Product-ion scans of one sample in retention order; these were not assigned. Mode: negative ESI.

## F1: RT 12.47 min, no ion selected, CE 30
| MZ | Abund |
| ---: | ---: |
| 54.2198 | 64 |
| 59.0136 | 999 |
| 73.0330 | 64 |
| 89.0272 | 129 |
| 100.0435 | 64 |
| 100.9335 | 64 |
| 102.9571 | 258 |
| 111.0743 | 64 |
| 112.9863 | 414 |
| 114.0912 | 64 |
| 116.5455 | 64 |
| 117.0214 | 64 |
| 117.3343 | 64 |
| 129.9803 | 155 |
| 156.9892 | 118 |
| 193.0882 | 97 |
| 217.0063 | 159 |
| 217.0424 | 93 |
| 226.1322 | 97 |
| 322.9153 | 97 |
| 341.1029 | 97 |
| 359.0177 | 97 |

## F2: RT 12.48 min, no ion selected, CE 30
| MZ | Abund |
| ---: | ---: |
| 59.0126 | 999 |
| 60.0155 | 91 |
| 73.0267 | 136 |
| 89.0218 | 136 |
| 92.9302 | 136 |
| 101.0223 | 91 |
| 102.9579 | 272 |
| 111.0809 | 91 |
| 112.9887 | 636 |
| 119.0428 | 91 |
| 127.0026 | 454 |
| 129.9739 | 136 |
| 132.6832 | 91 |
| 134.0453 | 91 |
| 136.0126 | 91 |
| 141.0147 | 250 |
| 156.9952 | 136 |
| 158.9681 | 182 |
| 172.9836 | 136 |
| 175.0079 | 91 |
| 176.1249 | 91 |
| 383.1856 | 136 |

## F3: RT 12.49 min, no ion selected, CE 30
| MZ | Abund |
| ---: | ---: |
| 59.0153 | 999 |
| 59.8756 | 125 |
| 60.0107 | 125 |
| 70.9490 | 125 |
| 75.1945 | 125 |
| 89.2516 | 125 |
| 92.9239 | 187 |
| 97.1200 | 125 |
| 98.0719 | 125 |
| 101.0131 | 125 |
| 102.9547 | 437 |
| 104.9503 | 125 |
| 104.9733 | 125 |
| 107.0423 | 125 |
| 112.9885 | 699 |
| 115.0381 | 125 |
| 118.9637 | 125 |
| 126.9971 | 376 |
| 141.0098 | 187 |
| 155.0696 | 187 |
| 178.1098 | 187 |
| 216.9985 | 250 |

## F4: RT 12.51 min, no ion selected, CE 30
| MZ | Abund |
| ---: | ---: |
| 59.0149 | 999 |
| 60.0155 | 105 |
| 61.0143 | 105 |
| 68.9971 | 105 |
| 83.0503 | 105 |
| 86.0638 | 105 |
| 92.9269 | 105 |
| 100.0533 | 105 |
| 101.0133 | 105 |
| 102.9613 | 158 |
| 104.9518 | 158 |
| 112.9809 | 579 |
| 114.0948 | 105 |
| 119.9547 | 158 |
| 129.9774 | 105 |
| 130.5198 | 105 |
| 141.0215 | 210 |
| 249.0908 | 263 |
| 337.0100 | 158 |
| 490.8736 | 158 |
| 558.9200 | 158 |
| 724.7202 | 158 |

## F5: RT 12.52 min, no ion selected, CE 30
| MZ | Abund |
| ---: | ---: |
| 50.4059 | 76 |
| 57.8109 | 76 |
| 59.0154 | 999 |
| 60.7228 | 76 |
| 70.6501 | 76 |
| 78.9536 | 113 |
| 82.6780 | 76 |
| 85.8819 | 76 |
| 86.7510 | 76 |
| 101.0216 | 113 |
| 102.9549 | 422 |
| 108.0252 | 76 |
| 109.0688 | 76 |
| 110.1806 | 76 |
| 111.0809 | 76 |
| 112.9871 | 530 |
| 126.9987 | 114 |
| 129.0980 | 189 |
| 129.9810 | 76 |
| 180.9730 | 113 |
| 248.9712 | 151 |
| 249.0630 | 113 |

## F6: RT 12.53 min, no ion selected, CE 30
| MZ | Abund |
| ---: | ---: |
| 58.3403 | 105 |
| 59.0142 | 999 |
| 60.0229 | 105 |
| 72.7002 | 105 |
| 80.4169 | 105 |
| 85.0230 | 105 |
| 92.9269 | 105 |
| 100.0406 | 105 |
| 102.9590 | 263 |
| 104.9486 | 158 |
| 112.9837 | 273 |
| 119.9511 | 105 |
| 127.0066 | 473 |
| 129.9631 | 105 |
| 134.0603 | 105 |
| 141.0161 | 434 |
| 143.0443 | 105 |
| 156.9946 | 105 |
| 159.0108 | 105 |
| 174.9940 | 190 |
| 217.0018 | 210 |
| 238.9258 | 158 |

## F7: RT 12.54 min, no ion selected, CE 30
| MZ | Abund |
| ---: | ---: |
| 50.7435 | 87 |
| 59.0147 | 999 |
| 65.4190 | 87 |
| 68.9917 | 87 |
| 76.9613 | 87 |
| 83.0531 | 87 |
| 87.0401 | 87 |
| 100.5832 | 87 |
| 102.9531 | 87 |
| 102.9788 | 87 |
| 104.9532 | 87 |
| 109.0225 | 87 |
| 112.9837 | 391 |
| 127.0018 | 217 |
| 129.0940 | 130 |
| 129.9706 | 87 |
| 141.0204 | 304 |
| 156.9789 | 174 |
| 252.9389 | 130 |
| 341.1123 | 130 |
| 378.1945 | 130 |
| 576.8126 | 130 |

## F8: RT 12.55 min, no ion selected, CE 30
| MZ | Abund |
| ---: | ---: |
| 59.0144 | 999 |
| 68.9935 | 89 |
| 87.0401 | 59 |
| 87.0670 | 59 |
| 90.6764 | 59 |
| 91.0392 | 59 |
| 92.9302 | 59 |
| 101.0195 | 59 |
| 102.9530 | 59 |
| 103.0367 | 59 |
| 105.0219 | 59 |
| 112.2130 | 59 |
| 112.9844 | 327 |
| 116.9767 | 59 |
| 119.0350 | 89 |
| 126.9987 | 148 |
| 130.2380 | 59 |
| 141.0267 | 148 |
| 142.9645 | 59 |
| 156.9827 | 89 |
| 262.9825 | 89 |
| 264.0345 | 89 |

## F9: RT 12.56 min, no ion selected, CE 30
| MZ | Abund |
| ---: | ---: |
| 59.0155 | 999 |
| 92.9307 | 263 |
| 102.9610 | 441 |
| 112.9888 | 639 |
| 116.9531 | 105 |
| 118.9291 | 105 |
| 118.9636 | 105 |
| 119.0350 | 158 |
| 121.0332 | 105 |
| 126.9984 | 315 |
| 128.8595 | 105 |
| 129.9666 | 158 |
| 130.9369 | 105 |
| 136.0540 | 105 |
| 137.0312 | 105 |
| 141.0125 | 263 |
| 146.9681 | 105 |
| 148.9501 | 105 |
| 162.9038 | 210 |
| 180.9772 | 308 |
| 248.9721 | 158 |
| 696.7449 | 158 |

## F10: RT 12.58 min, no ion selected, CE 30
| MZ | Abund |
| ---: | ---: |
| 59.0134 | 999 |
| 60.2911 | 87 |
| 78.9631 | 130 |
| 94.9250 | 130 |
| 96.9700 | 87 |
| 102.9568 | 304 |
| 104.9534 | 130 |
| 112.9840 | 658 |
| 113.8038 | 87 |
| 118.9615 | 130 |
| 119.0328 | 87 |
| 127.0037 | 217 |
| 127.0840 | 87 |
| 127.1132 | 87 |
| 134.6555 | 87 |
| 136.0160 | 87 |
| 141.0139 | 130 |
| 149.5968 | 87 |
| 152.0532 | 130 |
| 238.9411 | 130 |
| 320.9294 | 130 |
| 365.2211 | 130 |

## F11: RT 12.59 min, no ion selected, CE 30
| MZ | Abund |
| ---: | ---: |
| 59.0161 | 999 |
| 62.1438 | 97 |
| 68.9919 | 97 |
| 71.0651 | 145 |
| 73.0306 | 97 |
| 82.2952 | 97 |
| 83.0154 | 97 |
| 85.5559 | 97 |
| 92.9302 | 145 |
| 102.9534 | 387 |
| 104.9473 | 97 |
| 112.7581 | 97 |
| 112.9866 | 733 |
| 119.0396 | 97 |
| 126.9977 | 194 |
| 128.9567 | 97 |
| 129.0903 | 97 |
| 141.0083 | 99 |
| 141.0344 | 97 |
| 141.3539 | 97 |
| 155.6668 | 97 |
| 156.9906 | 145 |

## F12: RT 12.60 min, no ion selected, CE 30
| MZ | Abund |
| ---: | ---: |
| 59.0130 | 999 |
| 60.0181 | 87 |
| 60.1183 | 87 |
| 79.6117 | 87 |
| 83.9016 | 87 |
| 89.0228 | 130 |
| 91.0425 | 87 |
| 92.9333 | 87 |
| 96.9706 | 174 |
| 98.5812 | 87 |
| 101.0193 | 87 |
| 102.9583 | 354 |
| 104.9503 | 130 |
| 107.0455 | 87 |
| 112.9895 | 608 |
| 119.0258 | 87 |
| 126.9773 | 87 |
| 127.0420 | 130 |
| 141.0366 | 130 |
| 180.9778 | 174 |
| 238.8964 | 130 |
| 248.9625 | 174 |

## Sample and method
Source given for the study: Drosophila melanogaster
MS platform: Waters Xevo QTofMS
Sample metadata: age: 7 days; strain: w1118; organism: Drosophila melanogaster
Project: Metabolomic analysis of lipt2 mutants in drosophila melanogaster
